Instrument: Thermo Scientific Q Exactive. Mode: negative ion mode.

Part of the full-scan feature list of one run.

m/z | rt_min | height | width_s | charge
357.481 | 7.59 | 7.0e4 | 30 | -
355.484 | 7.59 | 5.3e4 | 29 | -
349.996 | 7.59 | 4.9e4 | 33 | -
334.475 | 7.59 | 4.7e4 | 7 | -
624.659 | 7.59 | 4.4e4 | 7 | -
818.340 | 7.59 | 4.3e4 | 11 | -
329.092 | 7.62 | 2.5e5 | 12 | -
428.985 | 7.62 | 2.2e5 | 29 | -
158.082 | 7.62 | 1.6e5 | 12 | -
410.652 | 7.62 | 1.5e5 | 26 | -
142.919 | 7.62 | 1.3e5 | 23 | -
198.970 | 7.62 | 6.8e4 | 30 | -
804.001 | 7.62 | 5.0e4 | 26 | -
198.954 | 7.64 | 3.2e5 | 36 | -
258.921 | 7.64 | 2.1e5 | 40 | -
133.052 | 7.64 | 1.2e5 | 35 | -
841.000 | 7.64 | 8.8e4 | 34 | -
135.050 | 7.64 | 8.2e4 | 52 | -
232.924 | 7.64 | 6.8e4 | 30 | -
208.065 | 7.64 | 5.9e4 | 7 | -
135.044 | 7.64 | 4.2e4 | 23 | -
237.002 | 7.66 | 7.5e4 | 36 | -
182.002 | 7.66 | 7.0e4 | 47 | -
144.066 | 7.66 | 6.0e4 | 25 | -
79.939 | 7.66 | 5.8e4 | 6 | -
235.005 | 7.69 | 5.1e4 | 130 | -
312.908 | 7.71 | 1.6e5 | 29 | 1
96.922 | 7.71 | 1.3e5 | 41 | -
221.800 | 7.71 | 1.3e5 | 7 | -
223.798 | 7.71 | 1.2e5 | 6 | -
88.004 | 7.71 | 1.1e5 | 48 | -
252.941 | 7.71 | 1.1e5 | 19 | -
286.912 | 7.71 | 9.9e4 | 9 | -
225.795 | 7.71 | 6.9e4 | 6 | -
116.035 | 7.71 | 6.6e4 | 131 | -
174.964 | 7.71 | 5.7e4 | 7 | -
145.050 | 7.71 | 4.7e4 | 16 | -
254.938 | 7.71 | 4.4e4 | 7 | -
243.062 | 7.74 | 3.5e5 | 9 | -
146.866 | 7.74 | 3.4e5 | 23 | -
144.869 | 7.74 | 3.4e5 | 32 | -
130.889 | 7.74 | 2.6e5 | 12 | 1
158.870 | 7.74 | 1.8e5 | 9 | -
220.970 | 7.74 | 1.5e5 | 27 | -
148.863 | 7.74 | 1.1e5 | 29 | -
160.867 | 7.74 | 1.0e5 | 13 | -
217.061 | 7.74 | 8.3e4 | 19 | -
108.902 | 7.74 | 6.7e4 | 39 | -
110.024 | 7.74 | 5.6e4 | 85 | -
162.866 | 7.74 | 5.6e4 | 7 | -
131.035 | 7.74 | 4.9e4 | 53 | -
365.011 | 7.74 | 4.7e4 | 12 | -
170.911 | 7.74 | 4.2e4 | 42 | -
243.081 | 7.76 | 4.2e5 | 30 | -
136.863 | 7.76 | 4.1e5 | 113 | -
276.977 | 7.76 | 3.8e5 | 10 | 1
96.969 | 7.76 | 3.6e5 | 83 | -
92.034 | 7.76 | 3.5e5 | 29 | -
287.034 | 7.76 | 3.0e5 | 9 | -
130.957 | 7.76 | 2.8e5 | 47 | -
128.892 | 7.76 | 2.5e5 | 13 | -
263.063 | 7.76 | 2.2e5 | 10 | -
166.051 | 7.76 | 1.6e5 | 23 | -
144.045 | 7.76 | 1.6e5 | 49 | -
323.010 | 7.76 | 1.5e5 | 7 | -
329.922 | 7.76 | 1.3e5 | 22 | -
306.057 | 7.76 | 1.1e5 | 4 | -
123.946 | 7.76 | 1.0e5 | 10 | -
286.037 | 7.76 | 7.7e4 | 9 | -
265.060 | 7.76 | 7.0e4 | 7 | -
114.975 | 7.76 | 6.7e4 | 9 | -
300.968 | 7.76 | 6.7e4 | 17 | -
265.037 | 7.76 | 6.3e4 | 9 | -
222.968 | 7.76 | 5.7e4 | 26 | -
137.986 | 7.76 | 5.4e4 | 20 | -
226.013 | 7.76 | 5.0e4 | 20 | -
273.047 | 7.76 | 4.9e4 | 10 | -
242.078 | 7.76 | 4.5e4 | 29 | -
168.044 | 7.76 | 4.5e4 | 12 | -
128.999 | 7.79 | 4.4e5 | 19 | -
150.056 | 7.79 | 4.4e5 | 17 | 1
135.894 | 7.79 | 3.7e5 | 78 | -
187.039 | 7.79 | 3.7e5 | 16 | -
223.028 | 7.79 | 3.5e5 | 22 | -
204.043 | 7.79 | 3.5e5 | 12 | -
220.030 | 7.79 | 3.5e5 | 17 | -
130.996 | 7.79 | 3.3e5 | 17 | -
207.047 | 7.79 | 2.7e5 | 51 | -
115.076 | 7.79 | 2.6e5 | 153 | -
302.066 | 7.79 | 1.8e5 | 7 | -
233.044 | 7.79 | 1.7e5 | 13 | -
329.081 | 7.79 | 1.6e5 | 9 | -
89.043 | 7.79 | 1.5e5 | 28 | -
159.905 | 7.79 | 1.4e5 | 9 | -
171.830 | 7.79 | 1.4e5 | 6 | -
137.891 | 7.79 | 1.3e5 | 32 | -
206.040 | 7.79 | 1.2e5 | 14 | -
227.023 | 7.79 | 1.2e5 | 19 | -
231.065 | 7.79 | 1.1e5 | 9 | -
98.967 | 7.79 | 1.1e5 | 81 | -
291.013 | 7.79 | 8.9e4 | 9 | -
151.062 | 7.79 | 8.5e4 | 13 | -
275.981 | 7.79 | 8.5e4 | 10 | -
152.035 | 7.79 | 8.2e4 | 87 | -
209.056 | 7.79 | 7.2e4 | 10 | -
155.082 | 7.79 | 7.0e4 | 63 | -
89.035 | 7.79 | 6.7e4 | 22 | -
102.038 | 7.79 | 6.6e4 | 110 | -
222.990 | 7.79 | 6.2e4 | 9 | -
304.063 | 7.79 | 5.7e4 | 7 | -
111.031 | 7.79 | 5.4e4 | 27 | -
164.035 | 7.79 | 5.4e4 | 17 | -
97.040 | 7.79 | 5.2e4 | 111 | -
235.041 | 7.79 | 5.1e4 | 14 | -
371.104 | 7.79 | 5.0e4 | 22 | -
110.899 | 7.79 | 4.6e4 | 32 | -
153.078 | 7.79 | 4.5e4 | 9 | -
90.019 | 7.81 | 5.0e5 | 30 | -
154.062 | 7.81 | 4.6e5 | 26 | -
115.040 | 7.81 | 4.0e5 | 88 | -
225.026 | 7.81 | 3.6e5 | 20 | -
188.023 | 7.81 | 1.7e5 | 14 | -
138.056 | 7.81 | 1.6e5 | 12 | -
123.048 | 7.81 | 1.2e5 | 33 | -
189.036 | 7.81 | 1.2e5 | 16 | -
86.024 | 7.81 | 9.3e4 | 91 | -
113.035 | 7.81 | 8.3e4 | 115 | -
159.025 | 7.81 | 7.0e4 | 36 | -
186.924 | 7.81 | 6.7e4 | 10 | -
213.051 | 7.81 | 6.7e4 | 29 | -
118.969 | 7.81 | 6.3e4 | 78 | -
192.030 | 7.81 | 6.0e4 | 29 | -
223.038 | 7.81 | 5.7e4 | 13 | -
229.098 | 7.81 | 5.1e4 | 9 | -
158.126 | 7.81 | 5.1e4 | 108 | -
74.023 | 7.83 | 2.7e5 | 26 | -
218.933 | 7.83 | 1.3e5 | 16 | -
265.074 | 7.83 | 1.0e5 | 164 | -
150.886 | 7.83 | 8.6e4 | 42 | -
108.045 | 7.83 | 7.0e4 | 17 | -
317.058 | 7.83 | 6.6e4 | 19 | -
188.954 | 7.83 | 5.6e4 | 17 | -
171.888 | 7.83 | 5.6e4 | 68 | -
130.931 | 7.83 | 5.3e4 | 54 | -
217.030 | 7.83 | 5.1e4 | 16 | -
145.040 | 7.83 | 4.9e4 | 109 | -
173.093 | 7.83 | 4.5e4 | 14 | -
220.929 | 7.83 | 4.4e4 | 16 | -
134.844 | 7.83 | 4.3e4 | 25 | -
138.019 | 7.86 | 3.4e5 | 102 | -
329.152 | 7.86 | 3.4e5 | 22 | 1
146.024 | 7.86 | 2.2e5 | 111 | -
175.001 | 7.86 | 2.0e5 | 29 | -
173.829 | 7.86 | 1.4e5 | 26 | -
105.038 | 7.86 | 1.3e5 | 51 | -
261.067 | 7.86 | 1.2e5 | 35 | -
123.858 | 7.86 | 1.0e5 | 30 | -
182.057 | 7.86 | 9.2e4 | 23 | -
122.061 | 7.86 | 9.0e4 | 13 | -
219.141 | 7.86 | 8.9e4 | 9 | -
319.055 | 7.86 | 8.3e4 | 19 | -
138.860 | 7.86 | 7.6e4 | 95 | -
112.015 | 7.86 | 6.8e4 | 87 | -
97.965 | 7.86 | 6.3e4 | 33 | -
136.892 | 7.86 | 6.2e4 | 45 | -
100.022 | 7.86 | 5.4e4 | 26 | -
186.957 | 7.86 | 5.1e4 | 22 | -
194.045 | 7.86 | 4.7e4 | 17 | -
157.123 | 7.88 | 5.0e5 | 326 | -
98.024 | 7.88 | 3.1e5 | 119 | -
143.107 | 7.88 | 2.8e5 | 338 | -
171.139 | 7.88 | 2.4e5 | 328 | -
132.900 | 7.88 | 1.8e5 | 80 | -
121.032 | 7.88 | 1.7e5 | 29 | -
134.036 | 7.88 | 1.4e5 | 49 | -
112.985 | 7.88 | 1.3e5 | 112 | -
282.984 | 7.88 | 6.3e4 | 20 | -
280.987 | 7.88 | 5.0e4 | 22 | -
310.973 | 7.88 | 4.5e4 | 38 | -
321.052 | 7.88 | 4.3e4 | 19 | -
231.062 | 7.88 | 4.3e4 | 10 | -
139.984 | 7.91 | 2.2e5 | 7 | -
111.008 | 7.91 | 8.7e4 | 115 | -
165.019 | 7.91 | 5.3e4 | 90 | -
92.025 | 7.91 | 5.0e4 | 83 | -
171.831 | 7.93 | 3.6e5 | 20 | -
186.103 | 7.93 | 3.2e5 | 116 | -
87.045 | 7.93 | 2.7e5 | 111 | -
250.047 | 7.93 | 6.8e4 | 27 | -
250.981 | 7.98 | 4.1e5 | 42 | -
143.071 | 7.98 | 8.7e4 | 83 | -
118.030 | 7.98 | 7.0e4 | 112 | -
210.931 | 8.00 | 4.9e5 | 48 | -
106.041 | 8.00 | 3.3e5 | 92 | -
148.906 | 8.00 | 1.6e5 | 19 | -
85.999 | 8.00 | 1.3e5 | 84 | -
135.045 | 8.00 | 1.3e5 | 22 | -
156.018 | 8.00 | 7.7e4 | 22 | -
152.883 | 8.00 | 7.7e4 | 44 | -
293.028 | 8.00 | 6.4e4 | 38 | -
